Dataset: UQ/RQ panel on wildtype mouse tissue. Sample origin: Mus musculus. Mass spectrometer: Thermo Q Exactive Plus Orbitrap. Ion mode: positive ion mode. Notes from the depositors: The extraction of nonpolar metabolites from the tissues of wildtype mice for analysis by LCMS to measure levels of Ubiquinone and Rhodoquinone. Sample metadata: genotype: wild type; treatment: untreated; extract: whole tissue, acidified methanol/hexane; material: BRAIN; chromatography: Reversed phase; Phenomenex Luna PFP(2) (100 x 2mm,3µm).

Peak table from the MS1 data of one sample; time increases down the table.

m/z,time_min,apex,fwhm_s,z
731.570,4.98,3.6e4,14,-
909.702,4.98,3.3e4,31,-
993.674,4.98,3.1e4,10,-
841.554,4.98,2.9e4,4,-
748.563,4.98,2.8e4,9,-
910.726,4.98,2.5e4,17,-
791.531,4.98,2.4e4,7,-
891.677,4.98,2.3e4,6,-
907.668,4.99,3.3e4,10,-
825.675,4.99,2.4e4,5,-
823.651,4.99,2.4e4,12,-
753.539,5.00,6.1e4,15,-
884.697,5.00,2.1e4,6,1
615.573,5.02,4.5e4,9,-
644.496,5.02,3.5e4,302,-
621.545,5.02,3.4e4,5,-
928.748,5.02,2.2e4,10,-
665.677,5.02,2.0e4,11,-
781.594,5.02,1.9e4,29,-
771.608,5.03,5.8e4,6,-
792.678,5.03,5.8e4,4,1
766.658,5.03,4.1e4,6,1
787.609,5.03,3.6e4,83,-
745.593,5.03,3.4e4,6,-
772.629,5.03,3.1e4,4,-
642.603,5.03,2.9e4,6,1
740.653,5.03,2.7e4,6,-
813.693,5.04,4.0e4,3,-
674.630,5.04,3.3e4,5,1
835.550,5.04,2.9e4,4,-
898.756,5.04,1.9e4,6,-
833.571,5.05,3.5e4,24,-
679.475,5.05,2.2e4,11,-
605.534,5.05,2.1e4,16,-
631.630,5.06,5.2e4,14,-
664.671,5.06,4.1e4,15,-
727.392,5.06,2.1e4,4,-
635.466,5.06,2.1e4,10,-
815.672,5.06,2.0e4,6,-
732.675,5.06,2.0e4,4,1
751.535,5.08,2.4e4,11,-
798.548,5.09,3.0e4,6,1
981.276,5.09,2.2e4,27,-
980.277,5.09,2.0e4,16,-
622.617,5.10,2.7e4,7,-
884.725,5.10,2.4e4,4,-
710.496,5.10,2.0e4,3,-
879.603,5.11,3.2e4,43,-
951.674,5.11,2.9e4,18,-
883.695,5.12,3.2e4,24,-
891.686,5.12,2.3e4,9,1
950.519,5.12,2.1e4,7,-
834.685,5.13,2.8e4,10,-
827.704,5.13,2.5e4,13,-
830.697,5.13,2.2e4,9,-
813.717,5.14,3.6e4,9,-
867.696,5.14,2.2e4,9,1
968.631,5.14,2.0e4,4,-
912.738,5.15,3.6e4,15,1
941.747,5.15,2.1e4,14,-
814.503,5.15,2.1e4,6,-
908.673,5.15,2.0e4,15,-
930.767,5.16,2.5e4,10,-
881.674,5.16,2.4e4,4,-
928.756,5.17,3.3e4,9,1
834.594,5.17,3.1e4,11,-
933.708,5.17,2.5e4,14,1
710.506,5.17,2.1e4,5,-
907.672,5.18,3.7e4,20,-
748.560,5.18,2.9e4,12,-
902.715,5.18,2.7e4,7,-
733.562,5.18,2.5e4,9,-
824.668,5.19,3.4e4,6,-
793.551,5.19,3.1e4,112,-
825.670,5.19,2.9e4,5,-
759.602,5.19,2.3e4,74,-
946.711,5.20,2.0e4,8,-
724.523,5.22,2.1e4,20,-
688.521,5.23,2.5e4,36,-
845.512,5.24,4.3e4,33,-
794.699,5.24,2.5e4,14,1
727.410,5.24,2.4e4,24,-
813.693,5.24,2.3e4,4,-
995.683,5.24,2.2e4,28,-
787.461,5.24,2.0e4,76,-
993.679,5.25,2.5e4,8,-
631.627,5.25,2.5e4,18,-
790.618,5.26,2.8e4,2,-
644.616,5.26,2.1e4,6,1
753.546,5.28,6.2e4,27,-
792.549,5.28,4.9e4,89,-
805.562,5.28,3.0e4,51,-
751.534,5.28,3.0e4,31,-
814.503,5.28,2.1e4,15,-
928.739,5.28,2.0e4,4,1
944.734,5.28,2.0e4,15,-
836.533,5.29,4.2e4,62,-
613.616,5.29,3.8e4,52,-
835.573,5.29,3.8e4,24,-
814.665,5.29,3.4e4,48,-
937.740,5.29,2.7e4,19,-
841.545,5.29,2.3e4,31,-
885.710,5.30,2.0e4,7,-
736.556,5.33,4.7e4,78,1
809.582,5.33,4.5e4,129,-
919.729,5.33,2.8e4,7,-
889.507,5.33,2.2e4,29,-
774.576,5.34,3.1e4,86,-
733.558,5.34,2.6e4,45,-
744.568,5.34,2.5e4,32,-
705.133,5.35,3.4e4,4,1
841.554,5.35,3.0e4,17,-
779.586,5.35,3.0e4,17,-
951.679,5.35,2.7e4,15,-
837.534,5.35,2.5e4,55,-
727.389,5.35,2.1e4,5,-
968.632,5.35,2.0e4,9,-
917.701,5.36,2.7e4,11,-
640.676,5.36,2.3e4,8,-
993.651,5.36,2.2e4,22,-
891.692,5.37,3.3e4,11,1
865.685,5.37,2.8e4,4,1
886.745,5.37,2.1e4,5,-
846.509,5.37,2.0e4,42,-
935.721,5.38,4.2e4,11,1
666.697,5.38,3.9e4,12,1
758.471,5.38,3.6e4,38,-
932.793,5.38,2.9e4,4,-
634.648,5.38,2.8e4,6,1
917.709,5.38,2.7e4,29,-
710.499,5.38,2.6e4,18,-
812.596,5.38,2.4e4,12,-
614.487,5.38,2.3e4,57,-
909.709,5.39,7.7e4,12,1
778.571,5.39,5.8e4,96,-
631.543,5.39,4.3e4,12,-
904.765,5.39,4.1e4,10,-
869.725,5.39,3.4e4,50,1
680.667,5.39,3.2e4,12,-
600.471,5.39,3.1e4,209,-
932.807,5.39,2.9e4,9,-
913.743,5.39,2.3e4,20,-
914.781,5.39,2.3e4,5,-
918.701,5.39,2.0e4,9,-
930.777,5.41,2.9e4,11,1
716.556,5.41,2.7e4,132,-
906.782,5.41,2.3e4,7,-
747.579,5.42,5.7e4,112,-
883.696,5.42,4.0e4,10,-
884.719,5.42,3.0e4,10,1
878.742,5.42,2.4e4,12,1
968.796,5.44,4.0e4,2,1
828.550,5.44,2.7e4,24,-
973.742,5.44,2.3e4,10,1
608.637,5.44,2.2e4,4,1
972.763,5.46,2.2e4,7,-
693.467,5.46,2.0e4,13,-
889.514,5.46,1.9e4,9,-
721.584,5.47,7.6e4,4,1
819.587,5.47,2.8e4,65,-
864.485,5.47,2.4e4,66,-
993.681,5.47,2.0e4,9,-
951.676,5.48,2.6e4,26,-
650.646,5.48,2.1e4,17,-
909.694,5.52,3.0e4,33,-
851.681,5.52,2.1e4,12,-
724.521,5.52,2.1e4,67,-
724.527,5.53,2.0e4,9,-
754.573,5.56,6.2e4,103,-
834.585,5.56,4.9e4,57,-
818.589,5.56,2.6e4,12,-
635.463,5.56,2.3e4,40,-
679.482,5.56,2.3e4,32,-
812.654,5.57,6.2e4,3,1
795.632,5.57,4.7e4,6,-
817.604,5.57,3.0e4,4,-
748.574,5.57,3.0e4,10,-
889.505,5.57,2.3e4,11,-
833.581,5.58,4.7e4,59,-
795.640,5.58,4.4e4,4,-
672.529,5.58,2.6e4,210,-
717.433,5.58,2.4e4,5,1
744.572,5.58,2.3e4,68,-
758.595,5.60,3.9e4,103,-
853.472,5.60,3.1e4,79,-
790.621,5.61,3.4e4,52,-
748.566,5.61,3.0e4,17,-
779.582,5.61,2.6e4,45,-
658.512,5.64,2.2e4,46,-
919.724,5.65,4.8e4,18,1
935.705,5.65,2.5e4,11,1
910.703,5.65,2.0e4,20,-
946.718,5.65,2.0e4,23,-
916.813,5.66,2.9e4,6,-
888.782,5.66,2.7e4,11,-
898.758,5.66,2.4e4,26,-
944.767,5.66,2.2e4,4,-
772.515,5.66,2.2e4,46,-
642.509,5.66,2.2e4,162,-
893.715,5.67,7.2e4,14,1
871.743,5.67,3.1e4,9,1
723.507,5.67,2.2e4,35,-
753.544,5.68,5.4e4,8,-
748.577,5.68,2.6e4,6,-
710.495,5.68,2.0e4,27,-
867.702,5.70,4.0e4,18,1
890.800,5.70,2.5e4,8,-
814.504,5.70,2.4e4,8,-
785.593,5.70,2.4e4,94,-
812.612,5.77,3.0e4,35,-
751.538,5.77,2.7e4,9,-
753.548,5.79,5.5e4,23,-
869.714,5.80,2.4e4,7,-
614.486,5.80,2.1e4,26,-
621.628,5.82,2.2e4,12,1
798.537,5.83,5.0e4,81,-
758.467,5.83,4.0e4,30,-
769.559,5.85,3.3e4,76,-
922.763,5.85,2.4e4,22,-
636.670,5.85,2.2e4,4,-
649.435,5.86,2.0e4,22,-
846.503,5.87,2.0e4,20,-
896.744,5.93,4.1e4,18,-
828.557,5.93,3.3e4,38,-
917.693,5.93,2.7e4,15,-
642.517,5.93,1.9e4,7,-
889.511,5.94,2.5e4,12,-
870.743,5.94,2.2e4,12,-
805.559,5.97,3.2e4,34,-
814.506,5.97,2.5e4,12,-
830.560,5.97,2.0e4,10,-
751.541,5.98,2.4e4,12,-
879.610,5.99,2.3e4,6,-
779.150,6.00,2.1e4,5,-
837.539,6.00,2.0e4,12,-
780.589,6.01,4.3e4,99,-
771.649,6.01,3.3e4,8,-
818.590,6.02,2.7e4,22,-
736.561,6.03,3.8e4,6,-
748.570,6.04,2.6e4,20,-
610.618,6.05,4.5e4,4,-
751.529,6.06,2.6e4,17,-
638.655,6.08,2.2e4,7,-
667.608,6.10,2.0e4,18,-
949.521,6.12,6.1e4,71,-
896.741,6.13,4.1e4,9,-
939.758,6.13,2.1e4,5,-
949.557,6.15,5.4e4,14,-
693.456,6.15,2.5e4,6,-
621.443,6.16,5.6e4,120,-
631.634,6.16,4.3e4,27,-
891.694,6.16,3.4e4,5,-
869.722,6.16,3.0e4,25,1
885.711,6.16,2.9e4,7,1
910.706,6.16,2.7e4,11,-
912.734,6.16,2.6e4,10,-
649.445,6.16,2.4e4,4,-
837.560,6.16,2.3e4,2,-
907.520,6.16,2.3e4,14,-
815.466,6.16,2.1e4,20,-
615.585,6.21,4.7e4,6,-
626.576,6.21,2.5e4,18,-
696.650,6.22,2.4e4,14,-
836.540,6.23,3.3e4,4,-
972.749,6.23,2.4e4,17,-
834.589,6.24,3.9e4,39,-
688.522,6.24,2.5e4,261,-
769.563,6.24,2.2e4,25,-
731.558,6.25,2.3e4,23,-
883.682,6.25,2.3e4,14,-
636.591,6.26,3.4e4,28,-
928.745,6.26,2.6e4,6,1
733.559,6.26,2.4e4,38,-
797.567,6.27,6.8e4,6,-
907.677,6.27,5.1e4,20,-
911.717,6.27,4.8e4,25,-
666.611,6.27,4.4e4,25,-
935.717,6.27,4.4e4,25,-
611.577,6.27,4.1e4,10,-
937.729,6.27,3.5e4,28,-
946.718,6.27,3.2e4,17,1
743.429,6.27,3.1e4,28,-
732.425,6.27,3.1e4,20,-
699.401,6.27,3.0e4,20,1
944.713,6.27,2.9e4,9,-
727.411,6.27,2.8e4,27,-
864.506,6.27,2.5e4,11,-
688.400,6.27,2.4e4,15,-
649.438,6.27,2.4e4,22,-
848.650,6.27,2.4e4,2,-
759.460,6.27,2.3e4,14,-
795.532,6.27,2.3e4,9,-
776.448,6.27,2.3e4,15,-
658.514,6.27,2.2e4,29,-
799.556,6.27,2.2e4,9,-
952.681,6.27,2.2e4,13,-
892.690,6.27,2.2e4,14,-
770.605,6.27,2.2e4,7,-
605.415,6.27,2.1e4,10,-
633.640,6.27,2.1e4,17,-
767.526,6.27,2.1e4,54,-
654.608,6.28,3.5e4,36,-
927.752,6.28,2.4e4,3,-
836.552,6.29,3.9e4,14,-
819.590,6.29,3.1e4,14,-
805.559,6.29,2.5e4,39,-
924.603,6.29,2.4e4,15,-
748.560,6.30,2.4e4,11,-
929.733,6.30,2.0e4,4,-
922.770,6.31,4.7e4,9,-
909.698,6.31,4.5e4,23,1
943.721,6.31,4.2e4,7,-
923.798,6.31,3.5e4,6,1
812.626,6.31,2.7e4,6,1
693.460,6.31,2.3e4,13,-
913.737,6.31,2.3e4,12,-
845.511,6.32,7.1e4,25,1
906.510,6.32,6.8e4,26,1
893.711,6.32,6.6e4,16,1
919.720,6.32,4.9e4,24,1
835.581,6.32,4.8e4,73,-
896.741,6.32,4.4e4,18,-
921.751,6.32,4.3e4,49,-
951.681,6.32,3.8e4,18,-
889.515,6.32,3.7e4,28,-
791.537,6.32,3.7e4,17,-
891.690,6.32,3.5e4,15,-
995.693,6.32,3.5e4,21,-
902.687,6.32,3.3e4,19,-
750.523,6.32,3.2e4,6,-
950.560,6.32,2.7e4,16,-
883.690,6.32,2.7e4,20,-
710.500,6.32,2.7e4,30,-
913.723,6.32,2.6e4,21,-
968.646,6.32,2.6e4,22,-
936.714,6.32,2.5e4,21,-
928.760,6.32,2.5e4,5,-
858.671,6.32,2.5e4,15,-
885.718,6.32,2.5e4,4,1
912.725,6.32,2.4e4,7,-
820.483,6.32,2.4e4,18,-
938.743,6.32,2.3e4,7,-
870.731,6.32,2.2e4,7,1
868.714,6.32,2.2e4,17,-
666.466,6.32,2.1e4,29,-
837.549,6.32,2.0e4,10,-
614.626,6.33,6.3e4,25,-
643.368,6.33,6.1e4,25,1
626.398,6.33,5.6e4,22,1
917.706,6.33,5.4e4,12,1
802.482,6.33,5.1e4,19,-
879.600,6.33,4.7e4,22,-
897.751,6.33,4.6e4,22,-
771.422,6.33,3.4e4,18,-
670.624,6.33,3.1e4,38,-
908.673,6.33,2.7e4,18,-
918.688,6.33,2.7e4,6,-
683.382,6.33,2.6e4,15,-
655.382,6.33,2.6e4,17,1
707.473,6.33,2.6e4,4,-
787.464,6.33,2.4e4,29,-
863.631,6.33,2.3e4,10,-
611.354,6.33,2.2e4,9,-
931.681,6.33,2.2e4,24,-
903.744,6.34,2.2e4,7,-
805.554,6.36,2.2e4,9,-
898.773,6.37,3.8e4,8,-
723.509,6.37,2.0e4,11,-
679.482,6.38,2.4e4,57,-
677.471,6.38,2.0e4,21,-
872.777,6.39,2.4e4,6,-
903.731,6.39,2.1e4,5,1
910.704,6.41,2.1e4,6,-
774.575,6.43,2.0e4,26,-
833.575,6.44,2.9e4,18,-
614.491,6.44,2.2e4,36,-
812.617,6.44,2.1e4,18,-
892.697,6.44,2.0e4,15,-
748.562,6.45,2.4e4,29,-
864.485,6.45,2.0e4,8,-
736.552,6.48,4.9e4,200,-
950.524,6.51,1.9e4,10,-
787.610,6.52,2.2e4,36,-
833.592,6.58,2.7e4,6,-
636.586,6.58,2.7e4,4,-
681.490,6.64,3.7e4,214,-
694.635,6.65,3.1e4,39,-
754.564,6.65,2.6e4,42,-
664.624,6.66,4.5e4,33,-
636.587,6.69,2.5e4,5,-
723.507,6.70,2.1e4,29,1
665.628,6.73,2.5e4,20,-
624.600,6.75,2.4e4,36,-
682.635,6.76,3.8e4,31,1
610.617,6.77,4.2e4,3,-
640.603,6.77,3.2e4,8,-
819.452,6.82,3.7e4,74,-
698.658,6.82,3.1e4,14,-
652.630,6.82,2.7e4,23,-
897.744,6.82,2.3e4,6,-
